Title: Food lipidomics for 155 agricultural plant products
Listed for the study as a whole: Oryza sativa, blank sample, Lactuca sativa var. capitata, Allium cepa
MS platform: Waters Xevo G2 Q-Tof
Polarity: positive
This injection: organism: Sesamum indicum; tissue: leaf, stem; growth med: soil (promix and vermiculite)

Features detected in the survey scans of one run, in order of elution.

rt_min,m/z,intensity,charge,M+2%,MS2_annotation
7.13,698.5891,1.8e3,1,-,
7.14,768.6655,6.6e4,1,16,C53H86NO2+
7.14,857.5378,8.9e3,1,103,
7.16,751.6362,1.3e4,1,10,
7.16,750.6301,1.1e4,-,-,
7.18,890.7249,4.1e4,1,19,
7.18,932.7646,4.3e3,1,-,
7.18,749.6233,4.0e3,-,-,
7.20,564.5423,2.3e3,-,-,
7.23,628.5879,2.8e3,1,-,
7.24,594.4763,3.0e3,1,-,
7.25,589.5562,1.7e3,-,-,
7.26,580.5660,1.6e3,1,-,
7.27,563.5388,5.1e3,-,-,
7.30,564.5419,2.1e3,-,-,
7.31,605.6228,3.7e3,1,-,
7.31,589.5540,2.0e3,-,-,
7.31,902.7786,3.5e3,-,-,
7.33,903.7807,2.3e3,1,-,
7.34,423.3621,2.3e3,1,-,
7.35,688.6569,4.2e3,1,-,
7.35,1038.8981,1.6e3,-,-,
7.36,628.5855,8.3e3,1,8,
7.36,866.7209,3.4e3,1,-,
7.44,920.7558,2.6e3,-,-,
7.45,892.7364,6.6e4,1,20,TG 54:8; C57H94O6 [M+NH4]+
7.45,934.7727,6.3e3,1,13,
7.45,933.7646,6.0e3,-,-,
7.45,897.6986,2.2e3,1,-,
7.47,784.7274,1.9e3,1,-,
7.52,619.6372,1.0e4,1,14,
7.52,854.7209,1.7e3,1,-,
7.52,521.5305,1.6e3,1,-,
7.53,916.7956,5.0e3,1,-,
7.53,654.6019,4.1e3,1,-,
7.54,534.4189,1.8e3,-,-,
7.56,890.5490,2.3e3,-,-,
7.57,534.4254,2.1e3,-,-,
7.57,576.5633,1.7e3,-,-,
7.59,891.0510,3.2e3,2,-,
7.59,879.5626,1.6e3,2,-,
7.63,718.6671,8.6e3,1,-,
7.63,980.8090,2.6e3,1,-,
7.64,536.4358,3.9e4,-,-,
7.64,537.4408,3.3e4,1,6,
7.64,872.5780,2.2e3,-,-,
7.64,851.7034,1.6e3,-,-,
7.65,535.4278,7.0e3,-,-,
7.65,553.4403,2.4e3,1,-,
7.67,581.4343,5.3e3,1,9,
7.69,868.7358,5.2e4,1,17,TG 52:6; C55H94O6 [M+NH4]+
7.69,909.7625,4.9e3,1,-,
7.72,894.7507,5.9e4,1,21,
7.72,936.7902,5.8e3,1,-,
7.72,935.7785,4.6e3,-,-,
7.72,922.7822,1.8e3,-,-,
7.74,879.5687,1.7e3,1,-,
7.76,931.8240,1.7e3,-,-,
7.78,922.7579,9.9e3,1,-,
7.81,880.7209,7.5e4,1,23,
7.81,921.7542,1.0e4,-,-,
7.81,656.6209,9.9e3,1,-,
7.81,863.6949,8.9e3,-,-,
7.81,197.0806,6.4e3,-,-,
7.81,883.7548,2.9e3,-,-,
7.87,766.6523,3.8e5,1,18,
7.87,855.5234,1.4e4,1,94,
7.87,749.6259,1.2e4,1,15,
7.87,808.6972,5.0e3,1,-,
7.87,771.6093,4.5e3,1,-,
7.87,644.5993,2.7e3,-,-,
7.87,151.0736,2.0e3,-,-,
7.87,787.5830,1.6e3,-,-,
7.90,872.5891,1.7e3,-,-,
7.95,870.7588,6.1e4,1,19,
7.95,911.7855,5.1e3,-,-,
7.95,875.7130,2.2e3,1,-,
7.96,912.7984,6.4e3,1,-,
7.97,899.8010,2.1e3,-,-,
7.97,945.8349,1.7e3,1,-,
8.01,896.7724,4.3e4,1,21,TG 54:6; C57H98O6 [M+NH4]+
8.01,938.8125,4.9e3,1,-,
8.01,937.7994,3.9e3,-,-,
8.06,604.6025,3.0e3,1,-,
8.09,871.5769,3.4e3,-,-,
8.10,923.7901,3.5e3,1,-,
8.11,566.5869,3.3e3,-,-,
8.12,922.7880,5.0e3,-,-,
8.12,549.5611,3.3e3,1,-,
8.12,537.4444,2.0e3,-,-,
8.12,872.5730,2.0e3,-,-,
8.12,630.6135,2.4e3,-,-,
8.12,884.7734,2.1e3,-,-,
8.12,879.5683,1.8e3,1,-,
8.12,782.7214,1.8e3,-,-,
8.12,631.6213,1.7e3,1,-,
8.14,880.0725,2.4e3,-,-,
8.14,630.6209,2.6e3,-,-,
8.15,682.6489,7.1e3,1,46,
8.15,682.6531,8.6e3,1,38,
8.15,808.7404,2.0e3,-,-,
8.16,1022.8939,4.4e3,1,38,
8.19,887.7828,2.2e3,1,-,
8.20,846.7549,1.9e4,1,20,TG 50:3; C53H96O6 [M+NH4]+
8.23,913.8026,3.3e3,-,-,
8.24,872.7701,3.9e4,1,22,
8.25,914.8090,4.1e3,1,-,
8.31,898.7864,2.7e4,1,19,TG 54:5; C57H100O6 [M+NH4]+
8.31,926.8223,1.6e3,-,-,
8.32,940.8294,3.9e3,-,-,
8.33,939.8166,2.9e3,-,-,
8.33,796.7374,1.9e3,1,-,
8.37,672.6305,3.3e3,1,-,
8.41,924.8034,4.4e3,1,35,
8.41,606.6178,1.9e3,-,-,
8.42,822.7555,2.1e3,1,-,
8.44,994.8633,2.9e3,1,28,
8.44,871.5704,2.6e3,-,-,
8.47,890.8156,1.9e3,-,-,
8.50,848.7707,1.6e4,1,18,TG 50:2; C53H98O6 [M+NH4]+
8.51,889.7984,1.9e3,-,-,
8.52,897.5660,1.7e3,2,-,
8.54,874.7849,1.7e4,1,23,TG 52:3; C55H100O6 [M+NH4]+
8.54,916.8309,2.5e3,-,-,
8.55,915.8201,1.9e3,-,-,
8.58,686.6431,5.3e3,-,-,
8.61,687.6412,2.3e3,-,-,
8.62,994.8557,7.3e3,1,27,
8.63,900.7980,1.5e4,1,25,
8.63,942.8378,2.0e3,1,-,
8.73,409.3821,4.6e3,-,-,
8.73,704.6310,3.6e3,1,-,
8.73,582.6171,2.3e3,-,-,
8.75,410.3871,1.9e3,-,-,
8.75,706.6466,1.9e3,-,-,
8.76,608.6317,1.7e3,-,-,
8.76,938.8156,2.1e3,-,-,
8.77,824.7661,4.9e3,1,19,
8.82,850.7831,6.6e3,1,30,
8.82,926.8124,5.3e3,1,-,
8.85,749.6220,2.3e3,1,21,
8.85,1022.8855,1.2e4,1,29,
8.85,1063.9172,2.1e3,1,55,
8.90,876.7954,9.6e3,1,23,
8.93,918.8337,1.6e3,-,-,
8.94,903.7841,1.9e3,-,-,
8.97,903.8145,5.0e3,1,-,
8.98,902.8129,7.3e3,-,-,
8.98,952.8291,2.1e3,-,-,
9.04,692.6321,4.9e3,1,-,
9.05,397.3826,2.6e3,1,-,
9.05,940.8304,1.6e3,1,-,
9.07,1022.8837,1.1e4,1,29,
9.08,987.8483,2.0e3,-,-,
9.09,1063.9134,2.3e3,1,-,
9.12,903.8192,1.7e3,-,-,
9.14,409.3820,3.2e3,1,-,
9.15,928.8268,3.2e3,1,-,
9.16,829.7869,2.3e3,-,-,
9.19,828.7758,3.9e3,1,-,
9.19,871.5677,2.3e3,-,-,
9.19,979.8635,3.6e3,1,17,
9.20,978.8597,5.1e3,-,-,
9.23,680.6294,1.6e3,1,-,
9.28,879.8155,1.6e3,-,-,
9.30,994.8426,2.3e3,-,-,
9.30,878.8096,2.5e3,-,-,
9.31,954.8440,4.0e3,1,-,
9.33,992.8375,8.2e3,1,-,
9.35,904.8272,3.4e3,1,-,
9.38,820.7802,2.4e3,-,-,
9.41,818.7701,1.0e4,1,-,
9.41,545.5056,3.8e3,1,-,
9.41,397.3839,1.9e3,1,-,
9.41,860.8099,1.6e3,1,-,
9.44,694.6467,2.3e3,-,-,
9.51,871.5630,1.6e3,-,-,
9.53,871.5714,1.7e3,-,-,
9.53,545.5052,5.1e3,1,-,
9.54,409.3820,4.7e3,-,-,
9.54,860.8037,1.8e3,1,-,
9.58,410.3851,1.6e3,1,-,
9.60,930.8448,2.0e3,1,-,
9.61,930.8510,1.9e3,1,-,
9.64,956.8618,2.1e3,-,-,
9.65,1006.8913,8.8e3,1,26,
9.71,1063.9115,3.1e3,-,-,
9.75,1020.8715,2.8e4,1,27,
9.75,1062.9109,5.2e3,-,-,
9.76,1023.8887,2.2e3,-,-,
9.76,747.6099,2.1e3,1,-,
9.92,932.8676,1.9e3,-,-,
9.95,858.8049,2.7e3,1,20,
10.10,871.5765,1.6e3,1,-,
10.14,884.8349,2.8e3,-,-,
10.16,884.8410,3.6e3,1,-,
10.36,391.2799,2.1e3,-,-,
10.41,898.8604,3.5e3,-,-,
10.42,899.8594,2.2e3,1,-,
10.43,886.8538,2.4e3,-,-,
10.46,887.8423,2.7e3,1,10,
10.48,886.8374,3.8e3,-,-,
10.53,871.5730,1.6e3,-,-,
10.66,913.8739,4.9e3,1,-,
10.66,954.9123,1.8e3,1,-,
10.68,912.8731,7.7e3,-,-,
10.75,979.8658,2.9e3,1,-,
10.75,912.8791,2.3e3,-,-,
10.76,978.8608,4.3e3,-,-,
11.32,1007.8947,3.5e3,-,-,
11.33,1006.8945,4.9e3,-,-,
11.35,1007.9016,3.5e3,-,-,
11.45,890.8912,1.6e3,1,20,
11.74,1022.9644,1.8e3,-,-,
11.79,1023.9638,1.6e3,-,-,
12.58,170.1281,1.6e3,-,-,
13.47,144.9815,1.6e3,-,-,
